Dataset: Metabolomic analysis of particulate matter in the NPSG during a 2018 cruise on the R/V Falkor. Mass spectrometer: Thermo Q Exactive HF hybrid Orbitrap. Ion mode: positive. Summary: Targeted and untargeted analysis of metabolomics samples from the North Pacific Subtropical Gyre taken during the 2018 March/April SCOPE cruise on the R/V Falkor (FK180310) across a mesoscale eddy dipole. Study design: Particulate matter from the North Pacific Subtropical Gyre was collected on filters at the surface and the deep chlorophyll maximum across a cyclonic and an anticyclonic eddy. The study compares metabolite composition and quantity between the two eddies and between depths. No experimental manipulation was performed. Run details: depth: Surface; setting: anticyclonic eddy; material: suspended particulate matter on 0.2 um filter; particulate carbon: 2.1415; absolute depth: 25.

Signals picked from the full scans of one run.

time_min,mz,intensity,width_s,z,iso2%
13.08,244.024,6.1e6,53,1,-
13.08,575.977,2.6e5,19,-,-
13.17,223.005,3.1e5,53,-,-
13.19,203.998,6.1e5,54,-,-
13.19,227.128,4.0e5,355,-,-
13.22,146.980,1.2e6,693,1,-
13.22,246.021,1.0e6,53,1,-
13.23,260.001,7.4e5,54,-,-
13.23,292.015,2.7e5,66,-,-
13.31,218.975,7.4e5,54,-,-
13.43,250.988,1.5e7,71,1,-
13.43,212.095,1.5e6,70,-,-
13.43,268.015,1.1e6,71,-,-
13.43,265.004,1.1e6,65,-,-
13.43,223.977,3.6e5,70,-,-
13.44,87.092,2.6e5,4,-,-
13.51,144.982,2.6e6,698,-,-
13.55,74.097,9.8e5,654,-,-
13.63,355.935,3.5e5,144,-,-
13.68,111.081,6.1e5,606,-,-
13.68,94.546,2.7e5,28,-,-
13.69,338.342,9.1e5,408,-,-
13.69,169.086,7.6e5,574,-,-
13.69,224.979,2.5e5,95,-,-
13.72,282.279,4.0e5,343,-,-
13.75,87.092,4.1e5,4,-,-
13.75,101.071,2.6e5,4,-,-
13.82,296.046,7.8e5,416,-,-
13.82,312.041,6.7e5,110,-,-
13.94,94.546,2.4e5,14,-,-
14.22,101.071,3.2e5,4,-,-
14.38,87.092,1.4e6,4,-,-
14.38,101.071,8.5e5,4,-,-
14.38,89.072,3.9e5,4,-,-
14.38,98.072,3.6e5,4,-,-
14.38,102.067,2.8e5,6,-,-
14.38,111.092,2.6e5,19,-,-
14.38,103.087,2.4e5,4,-,-
15.50,87.092,7.4e5,4,-,-
15.50,101.071,4.0e5,4,-,-
15.85,170.068,8.7e5,25,-,-
15.91,183.029,3.8e5,372,-,-
16.04,142.052,4.9e5,425,-,-
16.19,225.021,2.9e5,381,-,-
16.41,181.031,1.3e6,380,-,-
16.41,197.009,4.3e5,386,-,-
16.41,182.032,3.5e5,366,-,-
16.41,313.001,2.5e5,380,-,-
16.54,82.014,1.5e6,424,-,-
16.54,61.040,9.0e5,486,-,-
16.57,84.012,2.8e5,423,-,-
16.61,100.025,1.8e6,417,-,-
16.61,158.015,2.6e5,349,-,-
16.64,114.092,3.9e5,693,-,-
16.64,102.022,2.8e5,409,-,-
16.90,239.022,2.8e5,294,-,-
17.00,175.119,6.7e5,37,-,-
18.24,199.042,2.9e5,374,-,-
18.61,166.046,6.3e5,430,-,-
18.78,155.982,3.6e5,372,-,-
19.29,118.035,2.7e5,343,-,-
19.67,139.018,2.1e6,423,-,-
19.67,151.035,3.9e5,406,-,-
20.08,97.992,2.2e6,417,-,-
20.60,123.007,3.6e5,22,-,-
20.62,122.007,2.7e6,27,1,13
20.62,137.984,4.1e5,25,-,-
20.62,163.033,3.5e5,21,-,-
20.63,96.958,5.4e5,26,-,-
20.66,203.956,2.9e5,29,-,-
20.69,94.546,2.6e5,17,-,-
20.71,83.061,8.2e5,7,-,-
20.72,120.973,2.8e6,30,1,16
20.72,188.942,8.1e5,40,-,-
20.72,162.929,7.9e5,33,-,-
20.72,161.999,2.4e5,28,-,-
20.77,186.944,6.0e6,40,1,1
20.77,226.937,4.5e6,46,1,14
20.77,292.908,4.3e6,52,-,-
20.77,202.922,1.4e6,39,-,-
20.77,268.893,1.0e6,40,-,-
20.77,136.950,3.6e5,33,-,-
20.78,252.917,4.7e5,30,-,-
20.78,272.970,4.5e5,50,-,-
20.80,424.851,4.0e5,11,-,-
20.83,118.087,1.0e6,4,1,-
20.84,62.061,1.9e6,22,-,-
20.86,308.886,6.8e5,36,-,-
20.87,293.909,6.4e5,45,-,-
20.87,74.097,5.8e5,5,-,-
20.87,292.876,3.2e5,32,-,-
20.89,530.815,6.6e5,22,1,-
20.89,294.906,6.6e5,47,-,-
20.89,332.901,6.0e5,46,-,-
20.89,359.881,4.7e5,42,-,-
20.90,398.873,1.8e6,49,1,15
20.90,372.894,3.1e5,24,-,-
20.90,94.546,2.5e5,13,-,-
20.95,570.810,8.2e5,47,-,-
20.95,546.795,2.6e5,48,-,-
